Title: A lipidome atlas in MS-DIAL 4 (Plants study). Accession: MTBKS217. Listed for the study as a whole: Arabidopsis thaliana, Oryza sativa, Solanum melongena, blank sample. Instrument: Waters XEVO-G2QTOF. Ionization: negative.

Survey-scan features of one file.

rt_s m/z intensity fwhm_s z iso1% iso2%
469 231.9322 4.0e2 13 - - -
469 101.9337 3.6e2 5 - - -
469 986.7615 3.6e2 5 - - -
469 940.5283 3.2e2 3 - - -
469 142.8832 4.0e2 2 - - -
469 1115.8633 4.0e2 2 - - -
470 485.2739 3.9e2 2 - - -
470 226.9000 3.0e2 3 - - -
470 125.0342 2.9e2 2 - - -
470 160.9749 2.6e2 2 - - -
470 122.0382 2.4e2 2 - - -
471 136.0512 4.6e2 4 - - -
471 112.9940 4.0e2 1 - - -
471 1141.8764 2.9e2 4 - - -
471 185.9090 2.5e2 3 - - -
471 156.8983 2.5e2 2 - - -
471 696.4687 4.9e2 7 - - -
471 124.0537 3.8e2 3 - - -
471 201.9580 2.4e2 3 - - -
472 938.7447 2.5e2 4 - - -
472 959.7561 5.7e2 2 - - -
472 127.0501 3.4e2 2 - - -
472 137.0092 2.6e2 3 - - -
472 862.6866 5.0e2 2 1 59 -
472 575.5387 2.6e2 4 - - -
473 952.5291 3.3e2 2 - - -
473 137.0378 3.2e2 2 - - -
473 249.9745 3.2e2 2 - - -
473 243.9516 3.0e2 12 - - -
473 197.8075 3.7e2 1 - - -
473 245.9487 3.0e2 2 - - -
474 535.5467 5.7e2 8 - - -
474 698.4879 3.0e2 3 - - -
474 142.8859 2.4e2 1 - - -
474 673.4781 4.0e2 5 - - -
474 670.4482 3.7e2 5 - - -
474 134.0356 3.4e2 8 - - -
474 958.7908 2.8e2 1 - - -
474 107.0259 2.5e2 3 - - -
474 257.8153 2.4e2 4 - - -
474 573.5205 7.9e2 5 1 45 -
474 1093.8625 4.8e2 3 - - -
474 601.5642 2.6e2 1 - - -
475 102.9352 2.7e2 2 - - -
475 137.0315 2.6e2 4 - - -
475 697.4804 6.2e2 11 - - -
475 127.0493 5.4e2 4 - - -
475 672.4669 4.4e2 11 - - -
475 255.8221 3.8e2 6 - - -
475 219.8457 3.5e2 7 - - -
476 669.4482 6.3e2 6 - - -
476 142.8828 2.9e2 5 - - -
477 747.6049 7.0e2 3 - - -
477 693.4422 6.6e2 6 - - -
477 696.4681 4.4e2 6 - - -
477 226.8979 2.8e2 2 - - -
477 152.0492 2.7e2 4 - - -
478 322.7146 4.6e2 3 - - -
478 123.0530 2.6e2 5 - - -
478 1118.8997 3.1e2 4 - - -
478 960.7385 2.9e2 3 - - -
479 245.9484 3.3e2 3 - - -
479 951.5069 7.9e2 3 - - -
479 952.5196 7.9e2 2 1 62 -
480 159.8885 4.0e2 2 - - -
480 115.9221 2.8e2 4 - - -
480 972.7922 5.9e2 2 1 48 -
480 257.8231 3.5e2 6 - - -
480 127.0512 4.1e2 2 - - -
480 957.7648 2.8e2 2 - - -
480 694.4515 2.5e2 4 - - -
480 780.4460 2.4e2 2 - - -
481 112.9904 3.4e2 5 - - -
481 159.9778 5.9e2 8 - - -
481 696.4762 4.6e2 2 - - -
481 694.4644 3.6e2 2 - - -
481 144.9236 3.6e2 2 - - -
481 136.0508 4.5e2 3 - - -
481 124.0554 2.6e2 2 - - -
481 110.0378 4.7e2 3 - - -
481 148.0484 3.4e2 3 - - -
482 573.5266 5.5e2 4 - - -
482 1003.8541 4.3e2 2 - - -
482 195.8091 2.7e2 3 - - -
482 670.4510 2.7e2 4 - - -
482 1119.8973 3.1e2 3 - - -
482 257.8194 2.9e2 3 - - -
482 125.0340 3.0e2 1 - - -
482 123.0583 2.6e2 3 - - -
482 485.2760 3.7e2 2 - - -
482 983.7814 3.1e2 2 - - -
483 231.9323 4.1e2 2 - - -
483 187.9399 3.4e2 2 - - -
483 574.5177 3.1e2 3 - - -
483 144.8810 4.9e2 3 - - -
483 573.5198 5.5e2 3 1 55 -
483 973.7912 7.3e2 3 - - -
483 137.0323 3.9e2 3 - - -
483 101.9341 3.9e2 7 - - -
484 102.9322 3.0e2 6 - - -
